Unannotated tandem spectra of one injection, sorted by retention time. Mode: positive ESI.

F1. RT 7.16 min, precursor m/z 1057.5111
<peaks>
227.1171 : 0.109
229.1546 : 0.306
230.1578 : 0.035
255.1123 : 1.000
256.1162 : 0.164
283.1073 : 0.799
284.1106 : 0.128
380.1611 : 0.192
381.1628 : 0.038
493.2432 : 0.022
511.2549 : 0.606
512.2583 : 0.179
513.2593 : 0.032
529.2683 : 0.052
531.2798 : 0.030
</peaks>

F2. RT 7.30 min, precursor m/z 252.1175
<peaks>
154.0639 : 0.158
181.0755 : 1.000
182.0610 : 0.055
209.0703 : 0.645
227.0805 : 0.625
237.0649 : 0.672
</peaks>

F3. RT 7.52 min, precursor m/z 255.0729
<peaks>
154.0648 : 0.174
181.0753 : 1.000
182.0591 : 0.083
182.0785 : 0.129
207.1120 : 0.046
209.0704 : 0.532
210.0733 : 0.105
227.0814 : 0.491
228.0838 : 0.070
237.0653 : 0.432
238.0693 : 0.041
255.0762 : 0.424
</peaks>

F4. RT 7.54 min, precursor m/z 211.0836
<peaks>
70.0652 : 0.012
115.0537 : 0.039
140.0490 : 0.023
142.0651 : 0.014
166.0648 : 0.024
167.0600 : 0.097
168.0659 : 0.037
169.0753 : 0.565
170.0787 : 0.057
183.0549 : 0.013
185.0707 : 0.020
192.0677 : 0.036
193.0753 : 0.486
194.0783 : 0.079
211.0857 : 1.000
</peaks>

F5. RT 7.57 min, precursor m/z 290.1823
<peaks>
164.0815 : 0.050
176.0816 : 0.088
204.0754 : 0.187
205.0837 : 0.093
247.1318 : 0.123
248.1388 : 0.680
249.1416 : 0.084
290.1860 : 1.000
</peaks>

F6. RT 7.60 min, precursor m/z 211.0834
<peaks>
115.0540 : 0.033
140.0492 : 0.023
142.0645 : 0.018
166.0645 : 0.025
167.0600 : 0.111
168.0663 : 0.041
169.0754 : 0.566
170.0785 : 0.069
183.0551 : 0.013
185.0704 : 0.023
192.0672 : 0.032
193.0753 : 0.473
194.0786 : 0.066
211.0857 : 1.000
</peaks>

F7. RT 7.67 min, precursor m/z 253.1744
<peaks>
86.0965 : 0.141
94.0291 : 0.139
112.0383 : 0.072
122.0238 : 0.087
139.0487 : 0.077
140.0330 : 0.054
181.0767 : 0.100
207.1116 : 0.490
208.1156 : 0.079
237.0648 : 0.056
253.1768 : 1.000
</peaks>

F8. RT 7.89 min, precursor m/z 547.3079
<peaks>
70.0653 : 0.238
107.0495 : 0.164
134.0597 : 0.037
136.0752 : 0.052
229.1540 : 1.000
230.1572 : 0.116
286.1404 : 0.111
</peaks>

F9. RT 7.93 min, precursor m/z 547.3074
<peaks>
70.0652 : 0.215
86.0957 : 0.038
107.0488 : 0.094
134.0590 : 0.063
136.0757 : 0.057
162.0897 : 0.069
229.1542 : 1.000
230.1571 : 0.114
286.1400 : 0.139
319.1648 : 0.053
</peaks>

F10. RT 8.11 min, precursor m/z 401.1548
<peaks>
81.0335 : 0.045
91.0543 : 0.128
119.0487 : 1.000
120.0513 : 0.084
167.0598 : 0.151
185.0697 : 0.111
186.0728 : 0.030
195.0546 : 0.063
213.0652 : 0.088
248.1183 : 0.069
249.1219 : 0.034
265.1049 : 0.033
266.1280 : 0.373
267.1305 : 0.135
294.1233 : 0.097
295.1258 : 0.043
</peaks>

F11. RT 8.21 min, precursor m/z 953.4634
<peaks>
229.1547 : 0.022
383.2303 : 0.021
405.2096 : 0.038
536.2458 : 0.016
543.2584 : 0.016
649.3286 : 0.020
838.3768 : 0.053
839.3719 : 0.022
840.3888 : 0.090
841.3931 : 0.056
935.4633 : 0.019
953.4731 : 1.000
</peaks>

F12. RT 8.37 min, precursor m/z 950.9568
<peaks>
229.1544 : 0.219
286.1768 : 0.058
305.1483 : 0.072
383.2281 : 1.000
384.2307 : 0.182
402.2033 : 0.121
627.3486 : 0.087
838.3730 : 0.247
840.3857 : 0.135
854.3394 : 0.066
909.4465 : 0.061
931.4900 : 0.130
932.4979 : 0.100
950.9680 : 0.665
</peaks>

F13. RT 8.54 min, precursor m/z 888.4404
<peaks>
70.0652 : 0.290
127.0862 : 0.042
155.0810 : 0.172
183.1490 : 0.029
229.1542 : 0.843
230.1577 : 0.083
252.1329 : 0.035
286.1764 : 0.305
337.2238 : 0.042
359.1600 : 0.167
360.1634 : 0.044
365.2175 : 0.025
383.2284 : 1.000
384.2313 : 0.175
888.4505 : 0.297
</peaks>

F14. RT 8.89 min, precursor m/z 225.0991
<peaks>
91.0547 : 0.131
169.0747 : 0.323
206.0842 : 0.600
207.0908 : 0.440
208.0941 : 0.050
225.1015 : 1.000
</peaks>

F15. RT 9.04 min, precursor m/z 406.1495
<peaks>
105.0697 : 1.000
106.0733 : 0.108
119.0480 : 0.068
121.0643 : 0.381
124.9905 : 0.087
153.0303 : 0.130
185.0112 : 0.107
203.0231 : 0.073
226.0670 : 0.127
286.0972 : 0.306
346.1245 : 0.230
347.1250 : 0.079
387.1801 : 0.113
406.1539 : 0.115
</peaks>

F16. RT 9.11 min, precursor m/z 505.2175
<peaks>
105.0695 : 1.000
106.0733 : 0.081
118.0864 : 0.046
119.0491 : 0.564
120.0525 : 0.034
249.1128 : 0.052
265.1054 : 0.112
385.1653 : 0.059
</peaks>

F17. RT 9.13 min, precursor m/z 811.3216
<peaks>
409.1616 : 1.000
410.1653 : 0.209
411.1669 : 0.031
422.1480 : 0.025
425.1562 : 0.297
426.1591 : 0.071
</peaks>

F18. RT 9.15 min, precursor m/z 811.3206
<peaks>
119.0484 : 0.028
409.1617 : 1.000
410.1649 : 0.234
411.1689 : 0.026
422.1467 : 0.028
425.1565 : 0.290
426.1592 : 0.068
617.7935 : 0.024
618.2946 : 0.021
</peaks>

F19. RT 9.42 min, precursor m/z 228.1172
<peaks>
140.0379 : 0.163
158.0492 : 0.140
192.0905 : 0.116
208.1077 : 0.263
217.1135 : 1.000
226.1185 : 0.174
</peaks>

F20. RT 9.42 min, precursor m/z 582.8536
<peaks>
376.2598 : 0.042
395.2331 : 1.000
395.7343 : 0.504
396.2355 : 0.148
404.2380 : 0.577
404.7405 : 0.330
405.2412 : 0.110
582.8589 : 0.733
</peaks>

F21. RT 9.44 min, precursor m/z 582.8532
<peaks>
395.2327 : 1.000
395.7345 : 0.517
396.2349 : 0.109
397.2301 : 0.040
404.2388 : 0.606
404.7403 : 0.340
405.2420 : 0.069
582.8585 : 0.695
</peaks>

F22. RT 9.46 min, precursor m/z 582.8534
<peaks>
376.2595 : 0.054
395.2321 : 1.000
395.7336 : 0.478
396.2347 : 0.119
396.7385 : 0.031
404.2387 : 0.615
404.7399 : 0.296
405.2412 : 0.085
582.8576 : 0.764
</peaks>

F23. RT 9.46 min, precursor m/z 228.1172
<peaks>
140.0376 : 0.080
158.0491 : 0.108
176.0590 : 0.082
208.1076 : 0.301
209.0986 : 0.070
217.1129 : 1.000
226.1206 : 0.097
</peaks>

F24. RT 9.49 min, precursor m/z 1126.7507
<peaks>
376.2591 : 1.000
377.2625 : 0.219
378.2658 : 0.024
394.2700 : 0.031
751.5111 : 0.234
752.5142 : 0.104
753.5187 : 0.022
</peaks>

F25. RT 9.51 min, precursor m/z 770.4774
<peaks>
376.2593 : 0.220
377.2623 : 0.056
393.2865 : 0.109
394.2875 : 0.037
395.2320 : 0.151
395.7340 : 0.079
396.2356 : 0.025
398.2409 : 1.000
399.2449 : 0.167
404.2382 : 0.097
404.7397 : 0.054
582.8582 : 0.112
583.3594 : 0.088
583.8613 : 0.035
</peaks>

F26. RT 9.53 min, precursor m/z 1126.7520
<peaks>
376.2591 : 1.000
377.2623 : 0.211
378.2659 : 0.023
394.2703 : 0.033
751.5103 : 0.249
752.5137 : 0.103
753.5167 : 0.026
</peaks>

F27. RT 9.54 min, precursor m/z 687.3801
<peaks>
213.0651 : 0.026
266.1282 : 0.477
267.1319 : 0.068
312.1337 : 1.000
313.1371 : 0.183
376.2580 : 0.092
398.2415 : 0.052
</peaks>

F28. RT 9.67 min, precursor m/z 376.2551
<peaks>
125.0704 : 0.034
126.0540 : 0.023
208.1442 : 0.051
209.1279 : 0.146
210.1308 : 0.021
218.1288 : 0.067
219.1123 : 0.029
275.1747 : 0.073
292.2018 : 0.154
293.1898 : 0.074
302.1859 : 0.117
303.1901 : 0.025
376.2589 : 1.000
</peaks>

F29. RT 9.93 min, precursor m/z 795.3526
<peaks>
409.1741 : 1.000
410.1770 : 0.208
411.1976 : 0.052
795.3597 : 0.132
</peaks>

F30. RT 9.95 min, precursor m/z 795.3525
<peaks>
409.1740 : 1.000
410.1779 : 0.215
411.1955 : 0.046
795.3601 : 0.152
</peaks>

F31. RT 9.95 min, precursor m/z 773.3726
<peaks>
175.0148 : 0.101
231.0774 : 0.073
275.0672 : 0.080
331.1303 : 1.000
332.1332 : 0.173
387.1927 : 0.933
388.1964 : 0.180
773.3759 : 0.055
</peaks>

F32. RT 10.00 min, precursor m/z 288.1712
<peaks>
106.0494 : 0.123
244.1111 : 0.534
245.1149 : 0.122
246.1266 : 0.052
288.1740 : 1.000
</peaks>

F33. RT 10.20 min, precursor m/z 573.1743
<peaks>
83.0491 : 0.044
91.0542 : 0.238
119.0850 : 1.000
120.0881 : 0.088
163.0153 : 0.033
260.9920 : 0.034
337.0243 : 0.029
377.0544 : 0.111
417.0876 : 0.022
455.0999 : 0.103
476.3085 : 0.067
495.1342 : 0.069
573.1794 : 0.416
</peaks>

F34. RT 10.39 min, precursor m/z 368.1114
<peaks>
218.1170 : 0.054
275.0701 : 0.068
296.1622 : 0.075
332.1383 : 1.000
333.1423 : 0.204
334.1348 : 0.190
368.1158 : 0.075
</peaks>

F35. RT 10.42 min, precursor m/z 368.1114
<peaks>
190.1221 : 0.047
218.1181 : 0.043
260.0427 : 0.037
274.1801 : 0.055
275.0674 : 0.075
276.0754 : 0.029
296.1630 : 0.091
332.1381 : 1.000
333.1415 : 0.156
334.1356 : 0.208
368.1161 : 0.072
</peaks>

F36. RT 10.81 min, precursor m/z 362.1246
<peaks>
97.0647 : 0.049
164.1065 : 0.212
184.0161 : 0.080
326.1508 : 0.056
362.1284 : 1.000
</peaks>

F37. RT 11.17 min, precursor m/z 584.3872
<peaks>
86.0959 : 0.029
299.1620 : 0.179
308.2194 : 1.000
309.2226 : 0.170
</peaks>

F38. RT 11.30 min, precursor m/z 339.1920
<peaks>
71.0856 : 0.471
81.0702 : 0.461
85.1015 : 0.345
95.0854 : 0.692
120.0810 : 0.659
155.1421 : 1.000
166.0869 : 0.898
188.0662 : 0.324
210.1161 : 0.925
213.1160 : 0.353
228.1272 : 0.792
246.1377 : 0.811
273.1229 : 0.646
314.1787 : 0.762
332.1889 : 0.567
</peaks>

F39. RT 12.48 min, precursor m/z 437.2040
<peaks>
113.0275 : 0.052
149.0227 : 0.067
160.9902 : 0.060
167.9963 : 0.072
177.0016 : 0.105
186.0072 : 0.151
195.0123 : 0.216
204.0179 : 0.099
204.9806 : 0.172
217.0531 : 0.122
222.9908 : 0.133
235.0640 : 0.166
241.0018 : 0.089
242.0693 : 0.055
247.0639 : 0.043
251.0750 : 0.110
253.0745 : 0.128
261.0437 : 0.312
262.0470 : 0.047
265.0753 : 0.065
270.0996 : 0.132
271.0859 : 0.069
279.0536 : 0.299
279.1052 : 0.230
280.0567 : 0.042
297.0646 : 0.331
298.0675 : 0.040
298.1315 : 0.344
307.1371 : 0.802
308.1402 : 0.054
315.0764 : 0.055
316.1423 : 0.060
335.1154 : 0.062
353.1270 : 0.089
409.1820 : 0.076
437.2077 : 1.000
</peaks>

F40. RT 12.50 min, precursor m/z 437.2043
<peaks>
131.0375 : 0.031
149.0231 : 0.063
160.9901 : 0.037
167.9961 : 0.074
177.0021 : 0.089
186.0072 : 0.136
195.0119 : 0.189
204.0178 : 0.077
204.9804 : 0.191
217.0531 : 0.123
222.9908 : 0.131
235.0638 : 0.137
241.0018 : 0.072
242.0690 : 0.047
247.0638 : 0.038
251.0754 : 0.098
253.0743 : 0.097
261.0429 : 0.312
262.0468 : 0.036
265.0738 : 0.062
270.1007 : 0.082
271.0847 : 0.047
279.0542 : 0.280
279.1063 : 0.246
280.0568 : 0.038
283.0851 : 0.034
297.0644 : 0.257
298.1321 : 0.343
307.1375 : 0.767
308.1407 : 0.057
315.0763 : 0.044
316.1429 : 0.050
335.1168 : 0.064
353.1264 : 0.074
409.1855 : 0.064
437.2083 : 1.000
</peaks>

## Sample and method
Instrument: impact
Sample: run type: medium control; medium: LB; treatment: untreated control; extract: ethyl acetate; time: 48 h
Project: Burkholderia trimethoprim LB
Keywords: Burkholderia, Trimethoprim
